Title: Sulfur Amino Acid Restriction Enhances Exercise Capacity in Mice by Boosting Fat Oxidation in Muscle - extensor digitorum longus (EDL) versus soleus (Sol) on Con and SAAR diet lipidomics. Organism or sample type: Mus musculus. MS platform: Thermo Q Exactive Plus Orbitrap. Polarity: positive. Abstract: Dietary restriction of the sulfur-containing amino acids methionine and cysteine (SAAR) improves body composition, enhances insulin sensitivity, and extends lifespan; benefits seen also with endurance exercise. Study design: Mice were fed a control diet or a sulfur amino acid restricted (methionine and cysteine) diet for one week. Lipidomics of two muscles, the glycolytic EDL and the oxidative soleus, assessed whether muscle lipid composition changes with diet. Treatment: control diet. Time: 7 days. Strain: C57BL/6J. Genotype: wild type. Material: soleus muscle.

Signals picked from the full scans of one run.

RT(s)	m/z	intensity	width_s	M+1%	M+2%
1210	965.827	1.9e6	11	69	-
1210	899.928	1.1e6	11	-	-
1210	972.857	1.0e6	14	56	-
1210	979.844	5.2e5	13	-	-
1210	956.825	4.6e5	10	-	-
1210	865.752	3.2e5	10	-	-
1210	767.778	2.6e5	7	-	-
1213	996.895	1.3e6	8	74	-
1213	599.502	5.4e5	11	-	-
1213	968.865	4.1e5	6	-	-
1213	589.518	3.8e5	6	-	-
1213	629.549	3.6e5	7	-	-
1213	537.915	2.8e5	10	-	-
1215	976.829	1.7e6	8	56	-
1215	922.842	1.0e6	7	-	-
1215	938.816	7.1e5	8	-	-
1215	871.759	5.5e5	17	-	-
1215	702.648	5.5e5	14	-	-
1215	666.598	4.5e5	13	-	-
1215	392.286	4.3e5	11	-	-
1216	855.738	1.4e6	8	60	-
1216	851.580	1.4e6	7	-	-
1216	892.833	1.4e6	8	56	-
1216	833.757	4.7e5	7	74	64
1216	964.850	4.6e5	7	95	-
1216	313.273	3.6e5	14	-	-
1216	358.200	3.4e5	13	-	-
1217	778.588	2.1e6	77	-	-
1217	664.456	1.6e6	7	-	-
1217	806.567	1.2e6	7	-	-
1217	834.600	1.1e6	10	-	-
1217	780.568	1.0e6	6	42	-
1217	752.563	6.8e5	6	-	-
1217	680.478	5.5e5	7	-	-
1217	736.540	4.4e5	10	63	-
1217	339.344	3.1e5	15	-	-
1219	875.966	1.3e6	11	-	-
1219	984.874	7.0e5	6	-	-
1219	990.867	4.2e5	10	93	-
1219	792.603	3.1e5	20	-	-
1219	987.875	2.8e5	6	-	-
1220	941.826	2.1e6	14	56	-
1220	881.754	1.6e6	14	62	-
1220	875.978	1.5e6	14	-	-
1220	932.824	4.6e5	10	76	-
1220	876.509	3.1e5	8	-	-
1220	877.099	2.4e5	8	-	-
1222	877.625	1.4e6	14	56	-
1222	948.858	1.1e6	10	64	-
1222	859.775	8.0e5	11	-	-
1223	877.636	1.2e6	14	-	-
1223	849.670	3.1e5	18	-	-
1223	956.844	3.0e5	10	-	-
1223	604.496	2.6e5	7	-	-
1224	881.813	6.6e5	11	-	-
1224	742.669	3.7e5	7	62	-
1226	908.773	1.0e6	18	-	-
1226	339.288	6.7e5	24	-	-
1227	974.873	1.4e6	18	57	-
1227	838.785	6.3e5	17	62	-
1229	885.790	1.1e6	14	66	-
1229	958.841	5.0e5	15	-	-
1230	967.841	1.9e6	15	57	-
1230	901.945	1.4e6	17	-	-
1230	904.680	9.7e5	17	34	-
1230	944.843	9.1e5	11	-	-
1230	909.777	4.2e5	15	-	-
1230	903.122	3.6e5	11	-	-
1230	603.488	3.4e5	14	-	-
1230	905.417	2.6e5	7	-	-
1231	667.611	5.3e5	20	-	-
1231	959.845	5.1e5	10	-	-
1231	902.506	3.8e5	11	-	-
1231	818.735	3.2e5	14	-	-
1231	903.131	3.0e5	14	-	-
1233	601.518	2.4e6	14	41	-
1233	907.769	1.7e6	17	-	-
1233	263.236	3.8e5	11	-	-
1234	882.790	2.2e6	13	65	-
1234	629.549	1.2e6	11	47	-
1234	808.773	9.5e5	11	52	-
1234	591.534	8.4e5	11	-	-
1234	982.860	4.7e5	10	-	-
1234	700.605	3.4e5	8	-	-
1235	832.774	1.4e6	11	51	-
1235	369.351	1.4e6	10	24	-
1235	927.921	5.3e5	10	-	-
1235	993.857	4.0e5	13	51	-
1235	632.568	2.7e5	8	-	-
1237	666.617	1.5e6	10	45	-
1237	933.787	9.6e5	11	67	-
1237	599.503	2.7e5	6	-	-
1238	978.846	2.2e6	17	68	-
1238	971.882	1.2e6	15	-	-
1238	964.830	4.2e5	8	-	-
1238	592.537	3.4e5	7	-	-
1238	798.689	3.4e5	8	-	-
1238	755.741	3.0e5	22	-	-
1238	786.706	2.5e5	18	-	-
1238	818.903	2.5e5	7	-	-
1240	858.790	2.5e6	8	51	-
1240	884.805	2.2e6	10	65	-
1240	940.830	1.4e6	20	-	-
1240	966.847	5.8e5	15	-	-
1240	923.787	4.9e5	11	-	-
1240	792.706	3.8e5	15	-	-
1240	726.399	3.4e5	13	-	-
1240	479.319	3.1e5	11	-	-
1240	487.392	3.1e5	8	-	-
1240	835.602	2.9e5	14	-	-
1240	807.571	2.7e5	22	-	-
1240	561.523	2.6e5	8	-	-
1241	922.878	2.8e6	8	70	22
1241	934.819	1.4e6	8	54	-
1241	617.549	6.9e5	13	46	-
1241	868.738	4.5e5	13	-	-
1241	563.539	4.2e5	11	-	-
1241	552.506	3.3e5	10	-	-
1241	921.787	3.1e5	8	-	-
1241	709.024	2.5e5	11	-	-
1242	931.887	2.5e5	6	-	-
1242	526.315	2.4e5	13	-	-
1244	910.816	1.6e6	15	83	27
1244	883.770	1.6e6	10	58	-
1244	877.976	6.6e5	7	-	-
1244	718.644	2.9e5	18	-	-
1245	579.534	2.7e6	11	43	10
1245	879.647	1.1e6	10	67	-
1245	950.873	1.1e6	10	57	-
1245	877.999	3.7e5	10	-	-
1245	992.884	3.3e5	7	-	-
1247	886.821	1.9e6	14	71	-
1247	861.790	5.9e5	8	-	-
1247	788.750	5.3e5	18	-	-
1249	976.889	1.0e6	11	65	33
1249	887.805	5.0e5	11	-	-
1251	906.702	8.3e5	13	-	-
1251	970.859	6.8e5	11	-	-
1251	960.855	5.0e5	8	-	-
1254	632.568	8.0e5	15	-	-
1254	686.654	4.5e5	15	-	-
